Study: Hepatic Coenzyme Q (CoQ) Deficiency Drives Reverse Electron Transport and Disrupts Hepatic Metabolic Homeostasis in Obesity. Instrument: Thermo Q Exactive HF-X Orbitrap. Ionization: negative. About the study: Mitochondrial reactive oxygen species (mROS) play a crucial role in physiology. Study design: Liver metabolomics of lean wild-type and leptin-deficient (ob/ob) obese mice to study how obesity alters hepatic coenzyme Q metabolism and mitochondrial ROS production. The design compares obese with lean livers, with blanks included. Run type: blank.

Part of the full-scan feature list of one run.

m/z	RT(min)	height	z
552.840	6.78	9.2e3	-
340.912	6.78	7.0e3	-
96.936	6.78	7.0e3	-
192.912	6.81	5.8e4	-
114.934	6.81	5.8e4	-
118.927	6.81	3.6e4	-
126.905	6.81	2.8e4	-
144.916	6.81	2.3e4	-
273.883	6.81	2.0e4	-
176.895	6.81	1.7e4	-
100.926	6.81	1.4e4	-
504.918	6.81	1.4e4	-
196.904	6.81	1.3e4	-
350.861	6.81	1.2e4	-
314.930	6.81	1.2e4	-
178.985	6.81	1.1e4	-
255.881	6.81	1.0e4	-
634.844	6.81	8.7e3	-
78.919	6.81	8.3e3	-
187.906	6.81	7.3e3	-
368.977	6.83	5.8e4	-
274.879	6.83	5.8e4	-
492.885	6.83	1.6e4	-
353.856	6.83	1.5e4	-
492.991	6.83	1.3e4	-
520.949	6.83	9.7e3	-
275.879	6.83	9.7e3	-
576.802	6.83	8.7e3	-
470.838	6.83	8.3e3	-
580.905	6.83	7.5e3	-
182.010	6.83	7.1e3	-
640.860	6.83	6.9e3	-
310.902	6.83	6.6e3	-
435.853	6.83	6.2e3	-
476.854	6.85	2.3e4	-
534.896	6.85	2.2e4	-
558.857	6.85	1.4e4	-
323.971	6.85	8.2e3	-
516.952	6.88	1.8e4	-
277.875	6.88	1.7e4	-
171.067	6.88	1.3e4	-
72.993	6.88	8.4e3	-
450.980	6.90	2.5e4	-
159.066	6.90	2.5e4	-
135.030	6.90	1.8e4	-
416.899	6.92	2.6e4	-
400.868	6.92	2.6e4	-
220.945	6.92	2.4e4	-
302.948	6.92	1.2e4	-
338.774	6.92	1.2e4	-
173.046	6.92	9.4e3	-
392.938	6.94	5.4e4	-
334.896	6.94	4.5e4	-
205.833	6.94	3.9e4	-
97.976	6.94	2.9e4	-
202.982	6.94	2.8e4	-
295.941	6.94	2.7e4	-
458.825	6.94	2.4e4	-
438.819	6.94	2.3e4	-
182.922	6.94	1.9e4	-
268.925	6.94	1.9e4	-
315.893	6.94	1.8e4	-
159.938	6.94	1.7e4	-
482.871	6.94	1.6e4	-
272.922	6.94	1.3e4	-
145.971	6.94	1.2e4	-
310.878	6.94	1.0e4	-
178.984	6.94	9.5e3	-
138.946	6.94	9.5e3	-
173.119	6.94	7.6e3	-
235.920	6.97	5.3e4	-
220.996	6.97	5.0e4	-
297.937	6.97	4.9e4	-
312.898	6.97	4.9e4	-
160.934	6.97	4.7e4	-
262.910	6.97	4.5e4	-
262.948	6.97	4.1e4	-
458.910	6.97	4.0e4	-
299.912	6.97	3.7e4	-
138.860	6.97	3.6e4	-
340.926	6.97	3.1e4	-
254.961	6.97	2.5e4	-
375.860	6.97	2.3e4	-
262.955	6.97	2.2e4	-
372.865	6.97	2.1e4	-
460.821	6.97	1.9e4	-
300.930	6.97	1.8e4	-
290.904	6.97	1.7e4	-
297.883	6.97	1.6e4	-
278.871	6.97	1.6e4	-
312.914	6.97	1.4e4	-
98.954	6.97	1.3e4	-
267.091	6.97	1.2e4	-
123.969	6.97	1.2e4	-
436.928	6.97	1.2e4	-
434.827	6.97	1.2e4	-
334.778	6.97	1.2e4	-
222.937	6.97	1.1e4	-
137.072	6.97	1.1e4	-
101.967	6.97	1.1e4	-
102.965	6.97	1.0e4	-
226.802	6.97	9.7e3	-
246.848	6.97	9.6e3	-
148.950	6.97	8.9e3	-
598.849	6.97	8.2e3	-
136.862	6.99	3.9e4	-
299.933	6.99	2.7e4	-
259.918	6.99	2.7e4	-
474.941	6.99	2.6e4	-
157.051	6.99	2.1e4	-
243.903	6.99	1.9e4	-
224.948	6.99	1.9e4	-
212.926	6.99	1.8e4	-
140.957	6.99	1.5e4	-
454.833	6.99	1.4e4	-
446.876	6.99	1.4e4	-
244.963	6.99	1.2e4	-
142.979	6.99	1.1e4	-
124.966	6.99	1.1e4	-
182.940	6.99	1.1e4	-
302.907	6.99	7.9e3	-
145.051	7.01	5.4e4	-
254.927	7.01	3.0e4	-
440.814	7.01	2.7e4	1
402.888	7.01	2.5e4	-
301.874	7.01	1.7e4	-
500.815	7.01	1.5e4	-
326.909	7.01	1.3e4	-
268.851	7.01	1.2e4	-
287.977	7.01	1.0e4	-
347.886	7.01	9.2e3	-
82.041	7.01	8.0e3	-
382.843	7.04	5.8e4	1
319.918	7.04	5.6e4	-
379.851	7.04	4.8e4	-
434.949	7.04	4.0e4	-
101.981	7.04	3.0e4	-
342.921	7.04	3.0e4	1
381.881	7.04	2.1e4	-
436.823	7.04	2.0e4	-
219.176	7.04	1.9e4	-
157.943	7.04	1.7e4	-
121.013	7.04	1.7e4	-
227.794	7.04	1.7e4	-
180.975	7.04	1.5e4	-
315.927	7.04	1.4e4	-
98.990	7.04	1.4e4	-
303.904	7.04	1.4e4	-
176.818	7.04	1.3e4	-
522.783	7.04	1.2e4	-
379.885	7.04	1.2e4	-
462.816	7.04	1.2e4	-
368.920	7.04	1.1e4	-
514.800	7.04	8.2e3	-
381.847	7.06	3.4e4	-
518.791	7.06	2.4e4	-
258.957	7.06	1.8e4	-
261.913	7.06	1.7e4	-
241.941	7.06	1.4e4	-
282.955	7.09	3.2e4	-
456.829	7.09	2.6e4	-
299.878	7.09	2.6e4	-
159.993	7.09	9.6e3	-
302.871	7.09	9.1e3	-
138.971	7.09	8.6e3	-
580.754	7.09	6.9e3	-
294.887	7.11	2.9e4	-
400.892	7.11	2.5e4	-
520.787	7.11	2.2e4	-
261.952	7.11	1.7e4	-
292.899	7.11	1.7e4	-
100.976	7.11	1.4e4	-
271.946	7.11	1.2e4	-
398.897	7.11	9.7e3	-
241.120	7.11	9.3e3	-
201.986	7.11	8.8e3	-
238.844	7.11	7.2e3	-
116.900	7.13	1.8e4	-
516.796	7.13	1.7e4	-
284.915	7.13	1.3e4	-
257.922	7.13	1.1e4	-
534.803	7.13	8.7e3	-
322.884	7.13	8.6e3	-
203.835	7.15	4.6e4	-
178.980	7.15	3.0e4	-
236.759	7.15	2.1e4	-
267.091	7.15	1.4e4	-
242.912	7.15	9.6e3	-
155.033	7.15	7.5e3	-
114.902	7.17	4.3e4	-
338.930	7.17	1.4e4	-
116.899	7.17	1.3e4	-
98.990	7.17	1.0e4	-
329.988	7.17	7.2e3	-
85.008	7.19	1.8e4	-
367.882	7.19	1.8e4	-
201.020	7.19	1.6e4	-
207.830	7.19	1.5e4	-
206.943	7.19	1.1e4	-
180.840	7.19	1.1e4	-
